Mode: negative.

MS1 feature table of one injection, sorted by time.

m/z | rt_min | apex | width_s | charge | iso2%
103.920 | 13.53 | 8.1e0 | 5 | - | -
405.267 | 13.54 | 2.0e1 | 4 | - | -
311.172 | 13.54 | 1.8e1 | 5 | - | -
125.927 | 13.54 | 1.8e1 | 7 | - | -
112.986 | 13.55 | 1.5e1 | 3 | - | -
172.832 | 13.56 | 2.5e1 | 4 | - | -
169.905 | 13.56 | 4.1e0 | 5 | - | -
144.923 | 13.56 | 1.6e1 | 8 | - | -
197.810 | 13.57 | 1.6e1 | 11 | - | -
174.865 | 13.58 | 1.8e1 | 9 | - | -
125.875 | 13.58 | 1.2e1 | 4 | - | -
486.286 | 13.59 | 1.6e1 | 4 | - | -
162.834 | 13.59 | 8.3e0 | 3 | - | -
120.897 | 13.59 | 6.1e0 | 5 | - | -
925.199 | 13.60 | 5.1e0 | 4 | - | -
199.851 | 13.61 | 2.6e1 | 7 | - | -
707.456 | 13.61 | 9.1e0 | 5 | - | -
102.947 | 13.61 | 9.1e0 | 6 | - | -
206.830 | 13.61 | 6.1e0 | 7 | - | -
161.863 | 13.63 | 1.3e1 | 6 | - | -
118.930 | 13.63 | 1.2e1 | 4 | - | -
713.168 | 13.63 | 7.1e0 | 4 | - | -
132.869 | 13.63 | 6.1e0 | 4 | - | -
113.942 | 13.63 | 5.1e0 | 3 | - | -
198.865 | 13.63 | 4.7e0 | 5 | - | -
128.933 | 13.65 | 8.6e0 | 5 | - | -
125.869 | 13.65 | 5.6e0 | 3 | - | -
321.213 | 13.65 | 5.1e0 | 4 | - | -
210.827 | 13.66 | 7.1e0 | 5 | - | -
141.927 | 13.66 | 5.1e0 | 3 | - | -
168.840 | 13.67 | 2.7e1 | 5 | - | -
127.875 | 13.67 | 8.1e0 | 6 | - | -
172.835 | 13.69 | 2.6e1 | 10 | - | -
136.893 | 13.70 | 2.7e1 | 8 | - | -
142.940 | 13.70 | 1.0e1 | 5 | - | -
137.009 | 13.71 | 2.2e1 | 5 | - | -
112.985 | 13.72 | 1.3e1 | 2 | - | -
744.412 | 13.72 | 4.3e0 | 6 | - | -
353.199 | 13.72 | 1.6e1 | 8 | - | -
113.936 | 13.72 | 8.1e0 | 6 | - | -
128.926 | 13.72 | 6.6e0 | 6 | - | -
283.782 | 13.72 | 5.1e0 | 6 | - | -
855.454 | 13.72 | 5.1e0 | 4 | - | -
325.183 | 13.73 | 1.7e1 | 15 | - | -
170.832 | 13.74 | 2.8e1 | 8 | - | -
293.180 | 13.74 | 9.1e0 | 4 | - | -
153.874 | 13.74 | 7.1e0 | 3 | - | -
209.839 | 13.74 | 4.1e0 | 4 | - | -
125.929 | 13.75 | 2.3e1 | 19 | - | -
168.836 | 13.76 | 2.7e1 | 5 | - | -
118.926 | 13.76 | 1.5e1 | 10 | - | -
161.874 | 13.76 | 7.3e0 | 3 | - | -
197.806 | 13.77 | 8.4e0 | 4 | - | -
272.795 | 13.77 | 6.1e0 | 4 | - | -
705.464 | 13.77 | 5.1e0 | 5 | - | -
172.828 | 13.78 | 2.5e1 | 5 | - | -
872.514 | 13.78 | 3.0e0 | 5 | - | -
114.933 | 13.79 | 1.6e1 | 9 | - | -
162.983 | 13.79 | 5.1e0 | 3 | - | -
182.861 | 13.81 | 7.1e0 | 4 | - | -
145.933 | 13.81 | 5.1e0 | 5 | - | -
168.841 | 13.83 | 2.7e1 | 4 | - | -
113.929 | 13.83 | 1.3e1 | 7 | - | -
174.832 | 13.83 | 1.5e1 | 4 | - | -
197.853 | 13.83 | 9.1e0 | 5 | - | -
135.899 | 13.83 | 6.5e0 | 5 | - | -
101.932 | 13.84 | 1.0e1 | 5 | - | -
159.872 | 13.84 | 7.1e0 | 4 | - | -
926.221 | 13.84 | 6.1e0 | 3 | - | -
184.865 | 13.85 | 1.2e1 | 5 | - | -
118.899 | 13.85 | 7.8e0 | 6 | - | -
353.206 | 13.86 | 1.6e1 | 7 | - | -
189.861 | 13.86 | 7.4e0 | 3 | - | -
125.926 | 13.87 | 2.3e1 | 7 | - | -
370.798 | 13.87 | 3.0e0 | 5 | - | -
153.873 | 13.89 | 8.1e0 | 5 | - | -
742.502 | 13.89 | 8.0e0 | 3 | - | -
102.948 | 13.89 | 1.2e1 | 3 | - | -
159.866 | 13.89 | 8.0e0 | 3 | - | -
167.853 | 13.89 | 5.1e0 | 5 | - | -
112.982 | 13.90 | 1.2e1 | 5 | - | -
789.200 | 13.90 | 3.0e0 | 4 | - | -
174.864 | 13.91 | 1.9e1 | 4 | - | -
168.835 | 13.92 | 2.2e1 | 6 | - | -
160.844 | 13.92 | 7.1e0 | 4 | - | -
180.862 | 13.93 | 7.1e0 | 4 | - | -
142.938 | 13.93 | 6.1e0 | 4 | - | -
172.833 | 13.94 | 3.1e1 | 7 | - | -
113.928 | 13.94 | 1.3e1 | 4 | - | -
486.296 | 13.95 | 9.1e0 | 4 | - | -
309.165 | 13.95 | 6.1e0 | 4 | - | -
112.990 | 13.96 | 1.1e1 | 4 | - | -
162.838 | 13.96 | 7.8e0 | 8 | - | -
126.931 | 13.96 | 4.9e0 | 4 | - | -
114.934 | 13.97 | 1.7e1 | 8 | - | -
144.920 | 13.97 | 1.6e1 | 3 | - | -
637.148 | 13.97 | 1.3e1 | 3 | - | -
123.903 | 13.97 | 9.1e0 | 6 | - | -
200.860 | 13.98 | 2.5e1 | 3 | - | -
168.840 | 13.98 | 1.9e1 | 3 | - | -
353.198 | 13.98 | 1.5e1 | 3 | - | -
184.858 | 13.98 | 7.1e0 | 5 | - | -
102.933 | 13.99 | 1.8e1 | 5 | - | -
925.247 | 13.99 | 9.1e0 | 5 | - | -
174.867 | 14.00 | 1.7e1 | 3 | - | -
170.833 | 14.00 | 3.1e1 | 14 | - | -
486.285 | 14.01 | 1.0e1 | 6 | - | -
137.009 | 14.02 | 2.0e1 | 18 | - | -
200.855 | 14.03 | 2.2e1 | 4 | - | -
136.893 | 14.04 | 2.0e1 | 4 | - | -
118.929 | 14.04 | 1.4e1 | 15 | - | -
161.854 | 14.04 | 6.5e0 | 4 | - | -
339.163 | 14.04 | 4.1e0 | 4 | - | -
270.868 | 14.05 | 1.0e1 | 4 | - | -
163.868 | 14.05 | 8.1e0 | 12 | - | -
308.745 | 14.05 | 5.1e0 | 5 | - | -
101.936 | 14.06 | 1.3e1 | 7 | - | -
405.266 | 14.07 | 2.5e1 | 13 | - | -
293.180 | 14.07 | 1.9e1 | 4 | - | -
172.835 | 14.08 | 2.7e1 | 10 | - | -
762.444 | 14.08 | 6.1e0 | 6 | - | -
146.936 | 14.08 | 5.1e0 | 5 | - | -
695.532 | 14.09 | 4.1e0 | 5 | - | -
174.866 | 14.11 | 2.0e1 | 14 | - | -
326.190 | 14.11 | 1.3e1 | 6 | - | -
197.808 | 14.11 | 1.2e1 | 5 | - | -
681.456 | 14.11 | 7.1e0 | 5 | - | -
325.190 | 14.12 | 3.0e1 | 5 | - | -
114.933 | 14.12 | 1.7e1 | 3 | - | -
741.472 | 14.12 | 1.2e1 | 5 | - | -
713.153 | 14.13 | 1.3e1 | 6 | - | -
234.813 | 14.13 | 9.8e0 | 9 | - | -
405.274 | 14.15 | 3.0e1 | 3 | - | -
174.836 | 14.16 | 1.2e1 | 3 | - | -
171.879 | 14.16 | 6.1e0 | 6 | - | -
144.922 | 14.17 | 1.9e1 | 9 | - | -
168.838 | 14.17 | 1.8e1 | 11 | - | -
113.929 | 14.17 | 1.4e1 | 5 | - | -
425.279 | 14.17 | 8.1e0 | 6 | - | -
194.830 | 14.17 | 4.5e0 | 5 | - | -
485.284 | 14.18 | 2.8e1 | 6 | - | -
126.929 | 14.18 | 7.1e0 | 4 | - | -
709.435 | 14.18 | 3.0e0 | 5 | - | -
197.809 | 14.19 | 1.5e1 | 6 | - | -
406.271 | 14.19 | 8.1e0 | 4 | - | -
326.198 | 14.19 | 6.5e0 | 4 | - | -
637.149 | 14.19 | 6.1e0 | 3 | - | -
200.858 | 14.20 | 2.3e1 | 6 | - | -
518.968 | 14.20 | 6.1e0 | 6 | - | -
112.987 | 14.21 | 1.3e1 | 6 | - | -
160.846 | 14.21 | 7.9e0 | 5 | - | -
219.850 | 14.21 | 3.0e0 | 4 | - | -
485.279 | 14.22 | 3.0e1 | 4 | - | -
113.924 | 14.22 | 1.4e1 | 2 | - | -
162.838 | 14.22 | 8.7e0 | 8 | - | -
195.848 | 14.23 | 4.1e0 | 3 | - | -
263.163 | 14.24 | 6.1e0 | 3 | - | -
713.158 | 14.25 | 1.1e1 | 4 | - | -
353.210 | 14.26 | 9.2e0 | 6 | - | -
104.930 | 14.26 | 5.1e0 | 5 | - | -
144.924 | 14.27 | 1.9e1 | 7 | - | -
113.925 | 14.27 | 1.7e1 | 8 | - | -
112.983 | 14.27 | 1.4e1 | 7 | - | -
263.170 | 14.27 | 1.2e1 | 3 | - | -
137.009 | 14.28 | 2.2e1 | 17 | - | -
308.757 | 14.28 | 6.1e0 | 4 | - | -
153.879 | 14.29 | 5.2e0 | 4 | - | -
681.488 | 14.29 | 5.1e0 | 5 | - | -
341.732 | 14.30 | 5.1e0 | 5 | - | -
826.504 | 14.32 | 4.8e0 | 4 | - | -
908.463 | 14.32 | 4.0e0 | 4 | - | -
486.283 | 14.32 | 1.2e1 | 3 | - | -
411.247 | 14.32 | 8.1e0 | 6 | - | -
174.833 | 14.33 | 1.2e1 | 4 | - | -
113.921 | 14.33 | 9.4e0 | 5 | - | -
125.929 | 14.34 | 2.8e1 | 13 | - | -
170.839 | 14.36 | 2.5e1 | 3 | - | -
270.868 | 14.37 | 7.1e0 | 4 | - | -
274.795 | 14.37 | 7.1e0 | 5 | - | -
132.878 | 14.37 | 5.4e0 | 4 | - | -
174.869 | 14.38 | 1.9e1 | 3 | - | -
557.324 | 14.38 | 7.1e0 | 4 | - | -
741.454 | 14.39 | 2.0e1 | 7 | - | -
713.190 | 14.39 | 1.4e1 | 7 | - | -
118.931 | 14.39 | 1.3e1 | 4 | - | -
167.864 | 14.39 | 6.8e0 | 5 | - | -
114.935 | 14.40 | 2.2e1 | 11 | - | -
741.474 | 14.40 | 1.6e1 | 4 | - | -
101.939 | 14.41 | 1.5e1 | 2 | - | -
353.199 | 14.41 | 1.2e1 | 4 | - | -
217.849 | 14.41 | 7.1e0 | 6 | - | -
234.819 | 14.42 | 1.3e1 | 9 | - | -
135.899 | 14.42 | 9.1e0 | 10 | - | -
174.862 | 14.43 | 1.5e1 | 3 | - | -
451.336 | 14.43 | 8.1e0 | 5 | - | -
136.892 | 14.44 | 2.9e1 | 22 | - | -
216.853 | 14.46 | 1.7e1 | 12 | - | -
174.865 | 14.47 | 2.0e1 | 4 | - | -
172.827 | 14.47 | 1.9e1 | 4 | - | -
137.009 | 14.47 | 1.6e1 | 17 | - | -
132.868 | 14.47 | 8.1e0 | 6 | - | -
112.985 | 14.48 | 1.8e1 | 7 | - | -
397.244 | 14.49 | 1.0e1 | 3 | - | -
162.839 | 14.50 | 8.4e0 | 12 | - | -
120.905 | 14.50 | 7.9e0 | 3 | - | -
308.749 | 14.51 | 6.1e0 | 3 | - | -
705.466 | 14.51 | 6.1e0 | 6 | - | -
954.374 | 14.51 | 4.1e0 | 5 | - | -
713.179 | 14.53 | 1.7e1 | 8 | - | -
176.861 | 14.53 | 9.1e0 | 4 | - | -
168.838 | 14.54 | 1.9e1 | 9 | - | -
123.903 | 14.54 | 9.1e0 | 9 | - | -
144.924 | 14.56 | 1.9e1 | 3 | - | -
112.980 | 14.56 | 1.4e1 | 3 | - | -
160.837 | 14.56 | 6.1e0 | 3 | - | -
714.183 | 14.56 | 5.4e0 | 5 | - | -
200.858 | 14.58 | 3.2e1 | 7 | - | -
368.970 | 14.58 | 5.1e0 | 6 | - | -
293.186 | 14.59 | 1.6e1 | 3 | - | -
214.859 | 14.59 | 6.1e0 | 4 | - | -
114.940 | 14.60 | 1.8e1 | 7 | - | -
421.232 | 14.60 | 1.6e1 | 3 | - | -
199.851 | 14.61 | 3.2e1 | 4 | - | -
713.161 | 14.61 | 9.1e0 | 5 | - | -
170.833 | 14.64 | 1.8e1 | 4 | - | -
485.281 | 14.65 | 2.8e1 | 13 | - | -
114.938 | 14.65 | 2.0e1 | 6 | - | -
174.863 | 14.66 | 1.8e1 | 9 | - | -
183.858 | 14.66 | 8.8e0 | 4 | - | -
742.455 | 14.66 | 8.1e0 | 4 | - | -
113.927 | 14.68 | 2.1e1 | 9 | - | -
102.935 | 14.68 | 1.6e1 | 2 | - | -
112.987 | 14.68 | 1.5e1 | 6 | - | -
409.257 | 14.69 | 2.0e1 | 5 | - | -
655.406 | 14.69 | 1.0e1 | 6 | - | -
311.168 | 14.69 | 1.0e1 | 5 | - | -
216.849 | 14.71 | 1.8e1 | 4 | - | -
236.820 | 14.71 | 7.1e0 | 3 | - | -
683.478 | 14.71 | 4.1e0 | 4 | - | -
114.932 | 14.72 | 1.7e1 | 5 | - | -
125.895 | 14.72 | 8.1e0 | 5 | - | -
494.107 | 14.72 | 6.8e0 | 4 | - | -
293.183 | 14.73 | 1.9e1 | 5 | - | -
485.288 | 14.74 | 2.2e1 | 5 | - | -
409.242 | 14.75 | 1.9e1 | 4 | - | -
141.931 | 14.75 | 6.7e0 | 4 | - | -
114.935 | 14.76 | 1.9e1 | 2 | - | -
101.931 | 14.77 | 1.9e1 | 8 | - | -
176.858 | 14.78 | 1.4e1 | 8 | - | -
308.755 | 14.78 | 7.1e0 | 7 | - | -
180.859 | 14.79 | 8.1e0 | 5 | - | -
118.902 | 14.80 | 1.2e1 | 4 | - | -
113.923 | 14.81 | 2.0e1 | 4 | - | -
293.182 | 14.82 | 3.1e1 | 2 | - | -
741.456 | 14.82 | 1.9e1 | 4 | - | -
120.900 | 14.82 | 6.1e0 | 4 | - | -
713.193 | 14.82 | 1.9e1 | 4 | - | -
707.455 | 14.83 | 1.2e1 | 3 | - | -
169.880 | 14.84 | 6.9e0 | 5 | - | -
299.255 | 14.84 | 6.1e0 | 4 | - | -
145.932 | 14.85 | 8.1e0 | 5 | - | -
126.929 | 14.85 | 7.1e0 | 4 | - | -
234.815 | 14.86 | 1.8e1 | 3 | - | -
263.162 | 14.86 | 8.1e0 | 6 | - | -
102.939 | 14.87 | 1.4e1 | 3 | - | -
137.010 | 14.87 | 1.0e1 | 4 | - | -
817.537 | 14.87 | 7.1e0 | 4 | - | -
118.904 | 14.88 | 1.1e1 | 5 | - | -
300.879 | 14.90 | 5.1e0 | 6 | - | -
485.283 | 14.91 | 2.8e1 | 7 | - | -
197.852 | 14.91 | 1.8e1 | 5 | - | -
145.927 | 14.91 | 1.0e1 | 3 | - | -
132.877 | 14.91 | 8.5e0 | 4 | - | -
141.928 | 14.91 | 6.1e0 | 9 | - | -
532.101 | 14.91 | 5.1e0 | 5 | - | -
406.279 | 14.92 | 1.8e1 | 6 | - | -
293.183 | 14.93 | 2.8e1 | 7 | - | -
112.987 | 14.93 | 2.0e1 | 11 | - | -
176.862 | 14.95 | 1.5e1 | 4 | - | -
136.893 | 14.96 | 2.8e1 | 5 | - | -
925.228 | 14.97 | 1.2e1 | 5 | - | -
201.858 | 14.98 | 1.6e1 | 7 | - | -
234.826 | 14.98 | 1.7e1 | 3 | - | -
101.932 | 14.99 | 2.9e1 | 7 | - | -
714.176 | 14.99 | 1.0e1 | 6 | - | -
276.794 | 14.99 | 8.7e0 | 5 | - | -
321.224 | 15.00 | 7.1e0 | 5 | - | -
172.831 | 15.02 | 1.4e1 | 2 | - | -
172.871 | 15.02 | 1.1e1 | 4 | - | -
113.928 | 15.04 | 2.2e1 | 2 | - | -
326.190 | 15.04 | 8.1e0 | 3 | - | -
485.281 | 15.05 | 3.0e1 | 12 | 1 | -
406.267 | 15.05 | 1.6e1 | 3 | - | -
217.864 | 15.05 | 1.4e1 | 5 | - | -
141.928 | 15.05 | 1.1e1 | 5 | - | -
123.904 | 15.06 | 1.9e1 | 4 | - | -
721.490 | 15.06 | 8.1e0 | 6 | - | -
208.825 | 15.07 | 2.7e1 | 12 | - | -
118.901 | 15.07 | 1.2e1 | 6 | - | -
102.933 | 15.08 | 1.7e1 | 3 | - | -
344.852 | 15.08 | 8.8e0 | 6 | - | -
176.858 | 15.09 | 1.7e1 | 6 | - | -
210.825 | 15.09 | 1.4e1 | 4 | - | -
756.452 | 15.09 | 5.8e0 | 4 | - | -
263.160 | 15.11 | 1.3e1 | 9 | - | -
818.455 | 15.11 | 7.4e0 | 5 | - | -
101.935 | 15.12 | 2.9e1 | 8 | - | -
707.454 | 15.13 | 1.5e1 | 6 | - | -
705.452 | 15.13 | 1.4e1 | 4 | - | -
135.895 | 15.13 | 1.3e1 | 4 | - | -
127.876 | 15.13 | 7.1e0 | 4 | - | -
123.899 | 15.15 | 9.4e0 | 4 | - | -
183.860 | 15.15 | 1.6e1 | 6 | - | -
142.938 | 15.15 | 1.0e1 | 4 | - | -
112.987 | 15.16 | 3.1e1 | 16 | - | -
114.937 | 15.16 | 2.6e1 | 10 | - | -
359.710 | 15.16 | 7.1e0 | 3 | - | -
146.926 | 15.16 | 6.1e0 | 5 | - | -
118.926 | 15.17 | 2.8e1 | 10 | - | -
274.791 | 15.18 | 2.9e1 | 4 | - | -
816.496 | 15.18 | 1.4e1 | 6 | - | -
388.729 | 15.18 | 6.1e0 | 5 | - | -
184.868 | 15.19 | 1.7e1 | 5 | - | -
136.890 | 15.20 | 3.2e1 | 4 | - | -
283.781 | 15.20 | 2.5e1 | 5 | - | -
670.491 | 15.20 | 1.1e1 | 3 | - | -
383.714 | 15.20 | 1.0e1 | 4 | - | -
841.456 | 15.20 | 7.2e0 | 4 | - | -
274.786 | 15.21 | 3.2e1 | 8 | - | -
757.520 | 15.21 | 1.0e1 | 5 | - | -
406.276 | 15.22 | 2.8e1 | 12 | - | -
421.218 | 15.22 | 1.3e1 | 6 | - | -
799.436 | 15.22 | 6.5e0 | 3 | - | -
925.221 | 15.24 | 1.7e1 | 10 | - | -
374.716 | 15.24 | 1.7e1 | 3 | - | -
276.790 | 15.24 | 1.6e1 | 6 | - | -
190.855 | 15.25 | 1.2e1 | 5 | - | -
653.625 | 15.25 | 5.5e0 | 4 | - | -
485.291 | 15.26 | 2.9e1 | 4 | - | -
290.784 | 15.26 | 1.6e1 | 6 | - | -
170.832 | 15.26 | 8.1e0 | 5 | - | -
637.137 | 15.27 | 1.4e1 | 5 | - | -
263.165 | 15.27 | 1.3e1 | 7 | - | -
830.460 | 15.27 | 1.0e1 | 4 | - | -
142.939 | 15.27 | 8.9e0 | 3 | - | -
123.904 | 15.28 | 1.6e1 | 9 | - | -
713.178 | 15.29 | 2.9e1 | 4 | - | -
189.858 | 15.29 | 1.5e1 | 4 | - | -
118.900 | 15.29 | 1.1e1 | 5 | - | -
169.884 | 15.29 | 9.3e0 | 5 | - | -
123.899 | 15.30 | 1.1e1 | 3 | - | -
697.490 | 15.31 | 8.1e0 | 2 | - | -
184.863 | 15.31 | 2.1e1 | 8 | - | -
712.519 | 15.31 | 1.0e1 | 6 | - | -
299.777 | 15.32 | 1.9e1 | 5 | - | -
141.923 | 15.32 | 8.1e0 | 4 | - | -
306.754 | 15.32 | 8.1e0 | 4 | - | -
737.575 | 15.33 | 7.1e0 | 4 | - | -
421.221 | 15.34 | 1.7e1 | 4 | - | -
101.935 | 15.35 | 3.2e1 | 3 | - | -
421.230 | 15.36 | 1.8e1 | 6 | - | -
344.859 | 15.37 | 7.8e0 | 4 | - | -
176.864 | 15.37 | 1.6e1 | 8 | - | -
210.823 | 15.38 | 1.7e1 | 7 | - | -
310.751 | 15.38 | 1.5e1 | 7 | - | -
485.283 | 15.39 | 3.1e1 | 8 | 1 | -
308.757 | 15.39 | 2.1e1 | 6 | - | -
465.338 | 15.39 | 1.9e1 | 3 | - | -
113.925 | 15.40 | 3.1e1 | 5 | - | -
406.267 | 15.40 | 2.7e1 | 5 | - | -
102.937 | 15.40 | 2.3e1 | 13 | - | -
805.602 | 15.40 | 1.4e1 | 6 | - | -
201.855 | 15.41 | 2.6e1 | 7 | - | -
925.239 | 15.41 | 2.2e1 | 4 | - | -
713.186 | 15.43 | 2.1e1 | 4 | - | -
406.274 | 15.44 | 2.3e1 | 4 | - | -
272.794 | 15.44 | 2.0e1 | 5 | - | -
374.731 | 15.45 | 1.5e1 | 4 | - | -
325.190 | 15.47 | 3.0e1 | 7 | - | -
316.773 | 15.47 | 1.6e1 | 3 | - | -
176.857 | 15.47 | 1.3e1 | 4 | - | -
407.273 | 15.47 | 1.2e1 | 8 | - | -
637.151 | 15.47 | 9.1e0 | 5 | - | -
640.505 | 15.47 | 9.1e0 | 5 | - | -
831.467 | 15.47 | 1.1e1 | 3 | - | -
169.880 | 15.48 | 1.1e1 | 8 | - | -
146.928 | 15.48 | 8.1e0 | 4 | - | -
174.862 | 15.49 | 2.2e1 | 4 | - | -
742.468 | 15.49 | 1.3e1 | 4 | - | -
184.866 | 15.50 | 2.4e1 | 10 | - | -
197.861 | 15.50 | 2.1e1 | 3 | - | -
308.753 | 15.50 | 2.1e1 | 5 | - | -
141.926 | 15.50 | 1.3e1 | 6 | - | -
481.333 | 15.50 | 1.0e1 | 9 | - | -
695.530 | 15.51 | 9.1e0 | 8 | - | -
176.853 | 15.52 | 1.3e1 | 6 | - | -
376.706 | 15.52 | 1.3e1 | 3 | - | -
741.447 | 15.53 | 1.7e1 | 5 | - | -
713.192 | 15.53 | 2.6e1 | 9 | - | -
705.443 | 15.55 | 1.3e1 | 6 | - | -
